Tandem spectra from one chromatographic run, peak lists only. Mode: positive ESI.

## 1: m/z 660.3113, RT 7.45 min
78.8837 | 3983
120.0799 | 5000
134.1215 | 4576
142.0866 | 7120
170.0801 | 6697
171.0798 | 4576
183.0981 | 4662
188.0953 | 5000
189.1220 | 4662
313.2691 | 4324
353.1752 | 7373
401.2561 | 4324
450.2081 | 4576
480.2883 | 4491
483.3675 | 6104
495.7232 | 4239
501.3746 | 5593
519.2980 | 4068
558.5779 | 4068
586.7827 | 7373
592.8040 | 4491
597.7806 | 4153
603.3043 | 4747
633.3350 | 5000
646.3220 | 9999
646.8214 | 7290
652.3256 | 4068
656.8518 | 5170

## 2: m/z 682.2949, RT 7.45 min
270.8511 | 1134
333.1452 | 2500
337.1731 | 1273
386.1497 | 1157
387.1436 | 1366
406.2223 | 1250
429.1623 | 1227
435.2715 | 1620
450.2461 | 1157
478.2242 | 1412
496.2077 | 1736
501.3546 | 1435
510.1960 | 1134
517.3569 | 1296
579.3152 | 1505
595.2550 | 1573
640.7485 | 1203
647.7846 | 1134
658.9088 | 1180
665.2780 | 1944
666.2787 | 1227
679.2974 | 3496
679.4009 | 1366
679.7938 | 6664
679.9097 | 1573
680.2916 | 4353
680.7898 | 1805
682.2995 | 9999

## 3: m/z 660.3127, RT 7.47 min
111.0820 | 829
120.0802 | 3296
142.0889 | 1875
170.0818 | 2614
188.0900 | 1273
219.1476 | 841
227.1298 | 1056
275.1729 | 1023
284.1485 | 3000
285.1540 | 909
313.2724 | 1352
315.1885 | 1238
353.1701 | 1284
354.1712 | 1387
359.1631 | 761
387.1593 | 784
419.1297 | 1080
514.2742 | 954
523.2336 | 875
556.2109 | 716
586.7784 | 2057
587.2566 | 1102
627.3445 | 977
633.3282 | 1056
646.3317 | 2091
646.8216 | 1670
647.3300 | 807
660.3162 | 9999

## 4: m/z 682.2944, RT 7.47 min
120.1020 | 637
152.0783 | 637
262.2384 | 648
333.1455 | 927
353.1736 | 1050
366.1322 | 1262
374.2954 | 715
496.2044 | 916
517.3451 | 838
522.2117 | 793
543.7076 | 637
566.2559 | 670
594.7626 | 861
595.7359 | 760
602.7532 | 704
637.2847 | 771
639.2697 | 1240
639.7641 | 670
649.3126 | 1006
672.3235 | 927
679.2970 | 7275
679.4079 | 771
679.7935 | 9999
679.9455 | 682
680.2919 | 3174
680.4234 | 715
680.7941 | 1999
682.2975 | 6869

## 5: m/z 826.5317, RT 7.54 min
101.0622 | 1339
226.9533 | 2153
243.1576 | 1312
296.6905 | 1181
311.1561 | 1470
327.0988 | 1286
337.1661 | 1260
343.2554 | 1889
360.1149 | 1181
373.1164 | 1339
475.3152 | 1260
497.3047 | 3018
498.3161 | 1680
547.8369 | 1207
567.2780 | 1575
567.3370 | 1706
569.3061 | 1863
581.7755 | 1260
610.3361 | 1391
647.4763 | 1260
663.4819 | 1260
679.3864 | 1496
758.2830 | 1234
778.4107 | 1312
822.5032 | 3255
823.5166 | 8768
824.5181 | 4908
826.5310 | 9999

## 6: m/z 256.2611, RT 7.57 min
76.9341 | 512
123.0599 | 541
147.1182 | 673
149.1351 | 599
187.9826 | 555
189.1658 | 599
206.1956 | 614
213.2240 | 643
214.9227 | 1009
256.2645 | 9999

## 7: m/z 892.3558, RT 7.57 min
125.0614 | 2627
226.9565 | 2258
241.1229 | 2304
249.1926 | 2442
307.2298 | 2212
321.1122 | 2627
327.1689 | 2165
424.8939 | 2027
453.1694 | 3225
471.1845 | 3593
483.3775 | 2304
539.1996 | 2442
540.2174 | 2995
625.1188 | 2165
625.2365 | 2719
672.7318 | 2027
712.2704 | 2120
721.5255 | 2766
787.7543 | 2304
807.4637 | 2027
807.8370 | 2027
825.5402 | 2350
850.8723 | 2903
852.0453 | 2258
888.4831 | 2212
888.6893 | 2165
889.3600 | 2627
892.3624 | 9999

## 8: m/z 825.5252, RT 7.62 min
44.9408 | 568
161.0945 | 704
239.2387 | 581
299.1531 | 581
352.2542 | 568
357.2429 | 568
401.1129 | 593
411.2071 | 717
484.3276 | 581
493.2057 | 606
497.3094 | 2286
509.2674 | 668
520.2238 | 593
554.2972 | 643
569.2881 | 927
637.3633 | 704
657.3776 | 618
693.3815 | 1125
694.3829 | 1409
710.3919 | 618
733.4251 | 630
734.4022 | 1050
739.3274 | 668
760.9647 | 568
821.4960 | 1014
822.5066 | 1521
823.5117 | 4277
825.5318 | 9999

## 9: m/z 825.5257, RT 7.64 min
155.0995 | 492
229.1468 | 483
246.2360 | 604
301.0939 | 492
310.9137 | 520
311.2611 | 483
313.2664 | 576
387.2024 | 539
424.2132 | 483
465.1421 | 576
465.1979 | 474
497.3113 | 1838
498.3049 | 492
502.2399 | 501
531.3114 | 501
554.8551 | 492
569.2845 | 641
581.2855 | 734
633.4703 | 529
651.7514 | 511
688.3730 | 613
693.3870 | 604
775.4756 | 483
800.4445 | 780
821.5052 | 2405
822.5089 | 3017
823.5182 | 4216
825.5308 | 9999

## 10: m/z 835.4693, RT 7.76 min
162.1467 | 3562
186.0503 | 4187
201.0360 | 3625
226.9512 | 7563
283.1142 | 3686
313.0964 | 3686
314.2798 | 5937
373.1115 | 3813
398.1924 | 3750
455.1829 | 5126
460.1937 | 3501
473.1979 | 4499
497.3047 | 3813
565.2969 | 3625
567.2745 | 3999
567.3245 | 3625
569.3251 | 9999
581.2478 | 5497
597.3583 | 3874
621.2708 | 3625
622.2905 | 5063
679.3854 | 3874
691.3595 | 4187
777.5067 | 3562
793.4711 | 6435
819.4833 | 3813
821.5023 | 4187
835.4802 | 3750

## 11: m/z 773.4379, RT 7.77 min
59.0265 | 689
169.1021 | 801
226.9545 | 785
238.0518 | 657
243.1355 | 705
251.2039 | 625
269.1834 | 769
286.3075 | 689
294.8899 | 625
299.0461 | 593
301.1801 | 785
362.0126 | 737
391.1870 | 593
401.2958 | 673
408.2421 | 641
431.2424 | 625
432.1313 | 753
441.0126 | 641
452.2031 | 657
479.3649 | 609
503.3374 | 625
559.4294 | 641
597.4108 | 641
617.3710 | 625
693.2946 | 769
704.4896 | 753
724.4734 | 625
773.4456 | 9999

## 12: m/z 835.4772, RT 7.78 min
202.1124 | 4436
239.2477 | 4296
267.7162 | 4365
335.1918 | 4084
385.1860 | 4719
397.1506 | 8168
497.1928 | 5493
497.3084 | 9999
551.2836 | 6337
569.3264 | 7465
597.3871 | 4648
625.3254 | 8100
667.3790 | 4084
677.3928 | 4365
678.3951 | 5000
679.4116 | 6972
695.4211 | 5000
719.4312 | 4296
733.4367 | 5351
751.4260 | 7465
777.5162 | 4296
793.4653 | 8236
804.5178 | 4858
815.3919 | 5351
819.4845 | 4719
821.4935 | 4296
833.4918 | 4787
835.4832 | 5912

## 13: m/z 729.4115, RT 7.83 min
191.1111 | 776
191.1607 | 793
195.1376 | 670
200.0130 | 688
209.1232 | 1023
231.1784 | 776
267.1595 | 811
287.1869 | 846
297.1906 | 846
302.1857 | 759
314.2805 | 1288
347.0961 | 793
410.8313 | 705
506.3194 | 705
531.4026 | 900
560.2860 | 723
574.4443 | 688
615.2413 | 776
644.3142 | 793
663.8262 | 970
706.7728 | 776
708.4615 | 723
709.5000 | 759
710.4703 | 741
725.4282 | 1922
726.4469 | 846
726.5419 | 1023
729.4182 | 9999

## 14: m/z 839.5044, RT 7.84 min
185.0500 | 411
226.9589 | 702
272.0444 | 398
302.0912 | 464
313.2715 | 795
439.2006 | 490
497.3091 | 1305
498.2996 | 570
639.3960 | 471
649.3202 | 417
679.4526 | 497
681.4133 | 616
691.3840 | 523
719.3865 | 497
725.4477 | 391
737.3976 | 768
749.4031 | 742
751.4127 | 404
778.5128 | 643
793.4688 | 596
795.4722 | 451
803.4853 | 643
819.5127 | 404
820.5015 | 411
835.4813 | 762
836.4920 | 417
837.4920 | 3664
839.5119 | 9999

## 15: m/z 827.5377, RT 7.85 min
115.0359 | 1116
117.0768 | 1291
161.1018 | 1094
165.0969 | 1378
183.1141 | 1094
217.1236 | 1116
226.9606 | 1510
231.2148 | 1160
234.2536 | 1072
242.1621 | 1094
242.9276 | 1028
270.1113 | 1225
351.2349 | 1378
365.2266 | 1116
369.1619 | 1028
374.1145 | 1094
377.2426 | 1378
418.2336 | 1182
497.3087 | 1138
498.2471 | 1269
569.3476 | 1094
581.9426 | 1291
694.4056 | 1050
762.8148 | 1334
823.5083 | 2407
824.5180 | 2231
825.5251 | 4025
827.5477 | 9999

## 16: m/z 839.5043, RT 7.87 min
226.9499 | 400
242.9247 | 377
301.0921 | 623
313.2728 | 417
315.1066 | 537
371.1608 | 411
441.1759 | 423
497.1910 | 434
497.3108 | 1040
569.3271 | 646
625.3963 | 417
681.4173 | 817
683.4065 | 360
696.4424 | 457
726.4492 | 434
749.4078 | 388
755.4609 | 474
765.4756 | 377
777.5035 | 451
781.4779 | 434
793.4689 | 989
795.4694 | 566
796.4830 | 366
823.5186 | 360
836.4954 | 520
837.3940 | 583
837.4937 | 3286
839.5103 | 9999

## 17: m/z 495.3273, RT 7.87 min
95.0856 | 1357
118.0652 | 978
137.0900 | 798
205.1197 | 858
226.9441 | 1018
235.1380 | 1018
239.1278 | 978
255.2351 | 918
287.1737 | 1058
288.9220 | 1277
301.0939 | 998
355.1208 | 818
356.9081 | 858
357.9239 | 1138
360.2090 | 839
362.9420 | 998
407.7118 | 918
425.9036 | 958
427.9801 | 878
428.7008 | 918
434.3600 | 858
468.2159 | 938
474.2334 | 839
492.4147 | 858
493.2747 | 1876
493.4378 | 898
493.7581 | 898
495.3286 | 9999

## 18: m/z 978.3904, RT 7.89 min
137.0969 | 1161
268.9647 | 934
299.1081 | 1002
312.1675 | 1116
323.1228 | 980
369.1352 | 1048
385.1687 | 1070
425.1891 | 956
458.3259 | 1070
473.1936 | 956
504.2843 | 1002
619.4989 | 934
643.2694 | 980
674.8804 | 1139
751.4095 | 956
841.3787 | 956
841.8579 | 1025
891.1049 | 1025
896.5486 | 1070
911.0167 | 1070
926.6433 | 934
932.7656 | 980
969.0739 | 934
973.4684 | 1048
975.8940 | 1299
976.3687 | 1594
976.4162 | 1457
978.3970 | 9999

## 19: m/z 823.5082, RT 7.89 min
212.9885 | 1147
227.0519 | 1125
239.2446 | 1039
269.2062 | 1061
278.1273 | 1061
311.1487 | 1017
313.2697 | 1472
314.2771 | 1147
318.3046 | 1363
344.2216 | 1082
413.3968 | 1125
424.2110 | 1169
462.2109 | 1255
496.2372 | 1104
497.3095 | 1861
609.3162 | 1861
610.3286 | 1104
645.4011 | 1039
649.3453 | 1082
692.1266 | 1104
695.3958 | 1233
721.4129 | 2295
723.4240 | 1666
819.4840 | 1601
820.4799 | 3203
821.3975 | 1104
821.4987 | 7660
823.5172 | 9999

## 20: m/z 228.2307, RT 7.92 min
95.0874 | 369
96.0874 | 327
97.1045 | 352
100.9480 | 495
113.9797 | 319
115.9662 | 470
116.9691 | 344
128.9476 | 352
131.0002 | 470
133.0977 | 394
143.9945 | 352
145.9295 | 529
151.0248 | 419
163.9354 | 319
164.9460 | 461
169.0864 | 436
185.0849 | 436
186.9568 | 1023
187.9442 | 327
191.0671 | 344
194.1266 | 419
210.2197 | 411
228.2321 | 9999

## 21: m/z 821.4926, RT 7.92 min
139.0775 | 821
185.0445 | 804
259.0833 | 854
313.1736 | 920
373.1292 | 788
397.1485 | 837
403.2073 | 821
435.3015 | 804
444.3577 | 788
497.3065 | 1100
507.3990 | 804
521.3628 | 1067
565.2758 | 1149
605.4677 | 1034
637.3472 | 1001
652.3503 | 1084
676.2350 | 837
690.8389 | 788
691.3672 | 837
693.4076 | 1395
719.4053 | 1412
721.4172 | 1084
722.4136 | 821
733.4046 | 1756
805.5153 | 936
818.6353 | 804
819.4922 | 3217
821.4947 | 9999

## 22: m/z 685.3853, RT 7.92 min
186.0502 | 460
230.1508 | 493
261.0956 | 471
267.1582 | 557
275.1984 | 1039
276.2022 | 803
293.2025 | 493
380.1973 | 482
382.2527 | 493
383.2961 | 600
395.3065 | 460
427.2059 | 450
466.1937 | 557
509.3733 | 450
556.1766 | 557
571.7335 | 653
572.4189 | 460
573.2858 | 482
585.3076 | 471
612.8053 | 600
642.7391 | 514
651.8879 | 482
670.8071 | 503
674.1407 | 738
681.4230 | 931
682.8854 | 557
683.4128 | 910
685.3911 | 9999

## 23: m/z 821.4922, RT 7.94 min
207.0917 | 511
219.0219 | 410
271.1326 | 488
301.2559 | 418
313.1829 | 434
313.2715 | 829
327.2133 | 472
347.1965 | 534
355.2216 | 496
403.1434 | 426
467.3807 | 573
469.2763 | 589
497.3057 | 2084
546.3509 | 659
565.2589 | 503
620.4704 | 449
659.5008 | 410
688.7379 | 426
691.3600 | 542
694.4026 | 519
733.6988 | 418
737.9957 | 449
817.3410 | 596
818.3334 | 651
818.4880 | 596
819.3318 | 635
819.4826 | 3376
821.5005 | 9999

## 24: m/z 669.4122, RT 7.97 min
93.0742 | 451
121.0984 | 550
127.1125 | 530
151.0786 | 500
159.1024 | 530
177.0920 | 500
195.0986 | 491
241.1472 | 481
243.0842 | 697
251.1216 | 471
313.2715 | 1570
325.1682 | 599
340.2637 | 510
344.1622 | 461
356.1973 | 510
387.2214 | 471
392.9912 | 540
497.2987 | 775
511.3961 | 500
529.2302 | 451
597.3663 | 471
605.7368 | 559
630.7227 | 491
647.9153 | 530
665.9092 | 442
666.5140 | 491
667.4280 | 550
669.4152 | 9999

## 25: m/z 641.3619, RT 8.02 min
129.0899 | 854
137.0967 | 836
143.0908 | 889
146.0241 | 993
149.0576 | 923
151.0785 | 923
158.9669 | 1115
213.1364 | 854
239.1242 | 940
242.1432 | 836
252.1664 | 1028
272.1228 | 854
277.2183 | 1063
282.1938 | 906
323.2189 | 889
354.9476 | 836
355.1716 | 889
382.2290 | 889
421.2501 | 854
432.2134 | 854
494.3365 | 871
563.2570 | 871
607.3735 | 1185
638.4261 | 1359
638.8094 | 871
639.3477 | 906
639.3975 | 1811
641.3632 | 9999

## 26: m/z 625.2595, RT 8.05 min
201.1825 | 1031
235.1253 | 1092
252.0906 | 990
255.2442 | 1031
262.9250 | 1010
313.2707 | 3215
314.2838 | 1052
346.9032 | 990
354.1683 | 1113
373.1868 | 1628
446.0412 | 1052
451.2129 | 1113
452.2130 | 1052
465.2032 | 1319
465.2358 | 1980
466.2372 | 3176
467.3721 | 2474
478.2773 | 1072
492.2130 | 1010
493.2597 | 1546
504.2361 | 1237
521.2472 | 1649
538.2574 | 1980
565.2359 | 2658
605.3596 | 1216
611.4114 | 2536
612.4275 | 1031
625.2625 | 9999

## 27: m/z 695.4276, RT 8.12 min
165.1175 | 355
177.1268 | 377
191.1059 | 348
226.9514 | 668
243.0210 | 370
247.0925 | 355
277.1394 | 526
298.0871 | 341
305.2137 | 370
424.8947 | 675
439.1974 | 874
441.2137 | 426
492.8836 | 398
497.3091 | 1720
498.3252 | 483
515.3761 | 526
519.3799 | 355
533.3752 | 533
560.8664 | 526
631.4120 | 355
650.3605 | 398
674.2452 | 370
677.1990 | 455
691.4575 | 590
693.4146 | 945
693.4506 | 1337
693.5835 | 377
695.4346 | 9999

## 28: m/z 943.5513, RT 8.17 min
109.1020 | 958
185.0392 | 1021
229.1376 | 937
275.2111 | 917
308.9551 | 1312
355.1356 | 1042
363.0887 | 1896
394.3301 | 958
411.1905 | 1208
452.8761 | 896
463.1397 | 958
564.7322 | 937
603.2549 | 917
605.4924 | 1125
729.3677 | 2646
730.3773 | 1063
733.9525 | 937
738.8450 | 958
754.8280 | 1312
759.4001 | 1146
805.5078 | 896
839.5209 | 958
869.4850 | 2167
870.4816 | 1021
925.5383 | 1000
941.5331 | 1833
941.5941 | 1000
943.5618 | 9999

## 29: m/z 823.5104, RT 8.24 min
265.2182 | 464
301.0942 | 558
325.2727 | 495
373.1117 | 637
413.1694 | 440
424.3746 | 519
443.1927 | 519
481.2316 | 613
497.3095 | 944
498.3152 | 684
513.2821 | 448
553.2554 | 566
565.2433 | 432
569.3345 | 440
583.3356 | 472
588.3235 | 543
597.3574 | 660
611.3777 | 456
691.4203 | 590
753.4824 | 472
775.4691 | 597
777.4760 | 967
803.5214 | 535
805.5160 | 1501
806.5179 | 833
819.4839 | 755
821.4978 | 6659
823.5160 | 9999

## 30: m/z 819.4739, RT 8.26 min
129.0743 | 2464
151.0763 | 2418
183.1008 | 2464
211.2062 | 2418
226.9510 | 2418
301.0873 | 4465
311.2752 | 3488
313.2729 | 3535
349.2018 | 2372
377.2645 | 3115
381.3276 | 3022
385.1850 | 3396
414.2632 | 2512
487.1781 | 2558
497.3022 | 9999
498.3188 | 3069
499.2396 | 3442
609.3273 | 2605
640.4181 | 4419
669.4094 | 2512
681.4048 | 3767
691.3731 | 2929
719.3887 | 2929
777.4797 | 3442
803.4775 | 2464
805.5030 | 4604
817.4557 | 3767
819.4858 | 3628

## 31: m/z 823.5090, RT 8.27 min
185.0396 | 693
201.0388 | 863
301.0898 | 1072
360.1055 | 532
373.1107 | 685
385.1855 | 790
415.1614 | 702
497.3055 | 919
569.3281 | 532
639.4093 | 661
640.4150 | 653
669.4114 | 556
673.4254 | 669
679.4033 | 556
719.4129 | 661
735.5009 | 710
736.4786 | 572
777.4749 | 871
778.4860 | 846
779.4671 | 565
803.4944 | 621
805.5096 | 1153
806.5150 | 790
807.5167 | 661
819.4814 | 685
820.4759 | 710
821.4982 | 4589
823.5167 | 9999

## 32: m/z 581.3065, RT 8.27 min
119.0845 | 574
140.9637 | 548
191.1360 | 574
233.1525 | 561
255.1778 | 574
261.1859 | 714
276.1033 | 612
281.0888 | 663
313.2690 | 880
314.1643 | 638
421.2390 | 2079
422.2349 | 1148
436.2673 | 688
465.2327 | 701
467.2455 | 574
476.2531 | 599
479.2454 | 2705
493.2674 | 778
496.2727 | 599
508.2815 | 2181
509.2825 | 574
521.2945 | 599
522.2899 | 688
544.7850 | 740
552.2678 | 1033
553.6270 | 599
562.5093 | 854
581.3099 | 9999

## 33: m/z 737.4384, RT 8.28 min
123.0797 | 1085
150.0215 | 1064
207.0479 | 936
227.0430 | 1064
275.2005 | 1085
286.2436 | 893
309.2388 | 979
311.1804 | 915
314.2737 | 1787
325.1614 | 1383
336.1069 | 958
345.1453 | 1064
349.1682 | 1021
481.2184 | 915
497.3083 | 2319
497.3816 | 1000
501.7761 | 936
511.2978 | 936
581.3046 | 1042
603.4378 | 1106
626.7416 | 1021
656.8925 | 958
668.7837 | 1042
702.4418 | 1191
724.9342 | 1042
734.4866 | 979
735.4971 | 2107
737.4417 | 9999

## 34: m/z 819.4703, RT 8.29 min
185.0390 | 5986
223.1319 | 4743
295.1189 | 4013
301.0920 | 4379
313.2791 | 4453
349.2005 | 5912
385.1920 | 4013
413.1703 | 4816
421.2508 | 4963
488.7166 | 3940
497.3065 | 9999
498.3043 | 5034
553.2525 | 7665
565.2632 | 4087
593.3404 | 4013
607.2960 | 4743
639.3809 | 4526
669.4351 | 6493
677.3680 | 4379
698.2709 | 4963
715.3625 | 4160
735.4623 | 5180
736.4749 | 4160
777.4816 | 4963
801.4918 | 4743
805.5260 | 5620
806.5085 | 4453
817.1336 | 4013

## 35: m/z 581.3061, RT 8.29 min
158.9646 | 196
216.1016 | 217
258.2834 | 234
278.3099 | 243
311.2541 | 226
318.1662 | 200
348.6776 | 230
367.1384 | 226
376.8911 | 204
379.3173 | 200
420.4180 | 213
421.2439 | 660
422.2442 | 200
433.2739 | 213
465.2285 | 298
479.2440 | 630
480.2406 | 315
485.7077 | 234
493.2643 | 366
508.2801 | 852
509.2802 | 375
514.5111 | 204
521.2875 | 311
550.0182 | 247
563.5152 | 260
567.2985 | 217
579.3784 | 213
581.3113 | 9999

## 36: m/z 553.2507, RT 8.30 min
90.9763 | 540
123.0819 | 567
142.9400 | 513
196.1454 | 540
203.0613 | 567
215.1489 | 634
219.2195 | 513
232.1266 | 607
261.1923 | 499
266.2887 | 918
269.0952 | 594
295.1739 | 526
308.1862 | 526
314.2631 | 486
327.2064 | 810
379.2863 | 553
381.3042 | 594
414.2713 | 486
419.1725 | 580
420.1896 | 580
502.4985 | 553
536.5164 | 540
538.2694 | 567
550.6139 | 499
551.3701 | 998
551.4292 | 904
551.6575 | 661
553.2545 | 9999

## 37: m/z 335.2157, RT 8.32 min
109.0980 | 425
111.0794 | 585
111.1172 | 574
135.0011 | 415
147.1158 | 425
149.0968 | 521
149.1333 | 468
158.9940 | 606
203.0020 | 479
219.0199 | 756
223.1202 | 447
224.0903 | 425
226.9772 | 479
237.0461 | 415
255.1272 | 404
255.2098 | 904
269.9842 | 394
270.0659 | 425
285.7962 | 394
286.1664 | 532
293.2215 | 723
294.7091 | 489
295.7177 | 521
296.7350 | 543
306.8813 | 511
333.2245 | 457
333.2894 | 543
335.2195 | 9999

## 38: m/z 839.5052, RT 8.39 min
301.0910 | 260
313.2753 | 159
315.1047 | 305
373.1102 | 294
377.2644 | 139
425.1784 | 118
426.1819 | 139
497.3085 | 483
498.3083 | 244
569.3293 | 352
598.3573 | 130
639.4007 | 134
669.4221 | 180
672.4083 | 152
681.4177 | 3186
682.4216 | 752
683.4213 | 359
735.4665 | 652
736.4667 | 185
769.4634 | 127
793.4698 | 351
794.4702 | 179
805.5093 | 315
806.5129 | 288
821.5066 | 238
822.4990 | 177
837.4988 | 869
839.5138 | 9999

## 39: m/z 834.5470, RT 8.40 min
185.0410 | 619
301.0871 | 1462
313.2753 | 1256
315.1104 | 583
320.0859 | 574
373.1071 | 1597
377.2669 | 583
425.1737 | 1094
429.1795 | 628
497.3077 | 4152
498.3156 | 1031
501.3572 | 520
569.3273 | 592
597.3614 | 673
611.3804 | 520
639.3665 | 682
651.4028 | 538
669.4102 | 699
681.4172 | 9999
682.4177 | 1390
723.4295 | 637
735.4637 | 942
775.4322 | 511
791.4460 | 852
793.4741 | 1157
794.4974 | 646
805.5139 | 601
831.5466 | 610

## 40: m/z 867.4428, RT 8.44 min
107.0848 | 815
142.0906 | 922
220.2430 | 785
248.2322 | 951
334.1578 | 922
453.2193 | 861
489.2710 | 846
525.2828 | 770
535.2909 | 755
538.3293 | 755
625.3090 | 846
653.2574 | 1133
653.4338 | 876
654.2653 | 936
681.4192 | 1420
695.2975 | 1224
709.3198 | 861
723.3220 | 755
751.3613 | 891
777.3707 | 1072
794.3843 | 831
821.5233 | 1163
842.8109 | 770
863.4354 | 740
863.5114 | 997
864.5057 | 861
865.5112 | 2160
867.4498 | 9999

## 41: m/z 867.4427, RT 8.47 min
226.9492 | 554
325.1287 | 572
349.1923 | 554
453.2188 | 554
653.2616 | 1338
654.2604 | 913
681.4338 | 572
695.3074 | 563
705.6407 | 544
709.3212 | 581
710.3237 | 572
736.4477 | 729
751.3681 | 544
782.3897 | 600
793.3705 | 1955
793.4810 | 563
794.3746 | 876
795.3702 | 692
804.4852 | 609
821.4955 | 581
849.4532 | 682
863.5085 | 2002
864.5042 | 1079
864.5522 | 886
865.4387 | 830
865.5270 | 1144
865.6178 | 572
867.4490 | 9999

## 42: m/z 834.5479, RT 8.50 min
243.0816 | 1434
271.1659 | 1215
301.0875 | 1633
313.2711 | 2629
331.1914 | 1534
373.1115 | 1474
377.2612 | 1733
413.1847 | 1195
423.2706 | 1712
461.3554 | 1195
497.3056 | 4162
498.2995 | 1494
503.2077 | 1274
549.2626 | 1454
569.3236 | 1573
570.3234 | 1355
637.3904 | 1195
639.3661 | 2151
669.4343 | 1215
672.3993 | 1712
681.4174 | 3625
693.3963 | 1415
749.4124 | 1394
775.4579 | 3684
793.4707 | 2590
805.5062 | 9999
806.5139 | 3903
821.4996 | 1813

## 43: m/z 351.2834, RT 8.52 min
109.1000 | 420
111.1150 | 469
113.1337 | 410
137.1319 | 400
157.1159 | 430
160.1460 | 547
163.0171 | 430
181.1243 | 391
207.1370 | 459
241.0734 | 410
263.0351 | 449
273.1255 | 459
276.2752 | 459
283.8950 | 420
294.2854 | 410
295.2835 | 420
304.2547 | 420
311.2931 | 508
312.3012 | 459
333.2740 | 1719
342.3929 | 410
343.2809 | 469
344.9753 | 488
349.1856 | 1172
349.2612 | 498
349.2984 | 469
349.6927 | 400
351.2863 | 9999

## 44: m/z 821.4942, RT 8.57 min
251.2007 | 349
301.0858 | 576
313.2731 | 948
315.1041 | 382
317.0918 | 377
347.1819 | 387
373.1107 | 524
373.2664 | 368
374.1170 | 377
443.1991 | 354
497.3055 | 1778
498.3141 | 571
569.3296 | 1005
570.3347 | 406
597.3606 | 420
672.4004 | 359
681.4196 | 2368
682.4186 | 811
683.4324 | 368
737.4434 | 434
753.4771 | 637
775.4645 | 580
777.4725 | 524
787.4636 | 344
803.4963 | 429
805.5079 | 387
819.4888 | 755
821.5002 | 9999

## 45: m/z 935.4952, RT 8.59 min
197.8156 | 572
239.1370 | 572
249.1141 | 572
265.0756 | 546
285.2076 | 598
303.1519 | 559
313.2783 | 611
336.8809 | 611
339.1125 | 611
347.0186 | 572
362.9561 | 598
464.3698 | 650
489.2799 | 546
507.4148 | 585
613.2216 | 598
717.2874 | 637
774.3677 | 754
795.4399 | 546
861.4287 | 767
866.0139 | 572
867.4460 | 1171
885.3287 | 572
889.4295 | 1171
890.4299 | 871
932.5400 | 897
933.4562 | 663
933.5536 | 728
935.5038 | 9999

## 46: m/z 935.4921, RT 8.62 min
212.1702 | 705
295.1132 | 671
313.1561 | 526
321.1974 | 503
373.2695 | 638
423.1970 | 559
460.1594 | 615
491.1742 | 570
498.9037 | 548
523.6072 | 514
545.4165 | 548
549.1171 | 604
553.2522 | 604
590.5381 | 537
595.2334 | 593
612.3524 | 615
615.4290 | 570
821.4949 | 794
849.4417 | 559
867.4543 | 951
885.4195 | 749
889.4197 | 615
890.4330 | 1040
893.5120 | 559
898.0803 | 514
932.5396 | 1063
933.5360 | 806
935.5013 | 9999

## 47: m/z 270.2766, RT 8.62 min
97.9889 | 1063
134.0615 | 728
173.0269 | 1102
189.1575 | 768
230.9485 | 964
247.0014 | 807
251.0808 | 1023
252.0845 | 807
253.1314 | 728
270.2784 | 9999

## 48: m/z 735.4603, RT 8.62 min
95.0855 | 737
160.0704 | 756
175.1036 | 832
182.9983 | 756
226.9533 | 756
236.2253 | 775
245.1160 | 813
291.2004 | 832
309.2279 | 794
412.2766 | 794
453.1640 | 813
466.8041 | 964
467.2596 | 945
468.2555 | 945
469.2925 | 832
477.8627 | 1323
510.2586 | 926
535.4426 | 813
552.4231 | 775
573.4091 | 756
616.4563 | 832
700.5598 | 832
723.3273 | 775
731.4352 | 964
732.5109 | 1305
733.4456 | 1512
733.5211 | 926
735.4661 | 9999

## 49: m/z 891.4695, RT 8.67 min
226.9489 | 685
234.1927 | 356
268.8470 | 349
269.1081 | 411
295.0980 | 418
413.2526 | 363
456.8442 | 349
482.8609 | 356
529.3266 | 349
565.2653 | 459
567.2668 | 452
589.2475 | 514
612.4754 | 363
753.4603 | 445
821.4947 | 603
823.5023 | 561
824.5421 | 349
843.5167 | 561
845.5045 | 384
855.5056 | 397
871.3093 | 363
887.4548 | 363
887.5461 | 665
888.4467 | 596
888.5230 | 699
889.4200 | 404
889.5182 | 863
891.4750 | 9999

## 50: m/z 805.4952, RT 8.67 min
123.9976 | 1277
191.0066 | 1437
193.2132 | 1078
205.1993 | 1158
223.2061 | 1138
227.1238 | 1078
237.2215 | 1038
251.1976 | 1338
269.2080 | 1577
311.2606 | 1457
313.2715 | 1238
325.2412 | 1577
329.2668 | 1616
382.6886 | 1158
441.1837 | 1238
461.2913 | 1058
493.2668 | 1158
497.3115 | 1357
549.2819 | 1078
604.4595 | 1078
641.4332 | 1257
683.2393 | 1277
696.4207 | 1078
716.4343 | 1058
787.4676 | 1916
802.4979 | 1697
803.4893 | 4011
805.5042 | 9999

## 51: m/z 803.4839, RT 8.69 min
153.0920 | 902
251.2001 | 955
269.2100 | 849
313.2725 | 1083
325.2390 | 828
379.1819 | 637
385.1840 | 701
477.2163 | 1104
493.2842 | 1390
495.2198 | 732
499.2430 | 637
507.4012 | 775
549.2686 | 690
551.2798 | 743
565.3047 | 860
593.3276 | 1061
620.4510 | 807
635.3722 | 658
636.3807 | 1061
695.4346 | 637
735.4678 | 817
755.5013 | 637
785.4752 | 754
787.4688 | 1125
796.7781 | 732
800.5201 | 987
801.4923 | 1359
803.4890 | 9999

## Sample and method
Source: Cyanobacteria
MS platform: maXis
Preparation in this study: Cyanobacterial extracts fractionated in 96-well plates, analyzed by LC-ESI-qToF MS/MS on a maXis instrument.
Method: LC-ESI-qToF MS/MS, maXis
Dataset: Cyanobacteria
Accession: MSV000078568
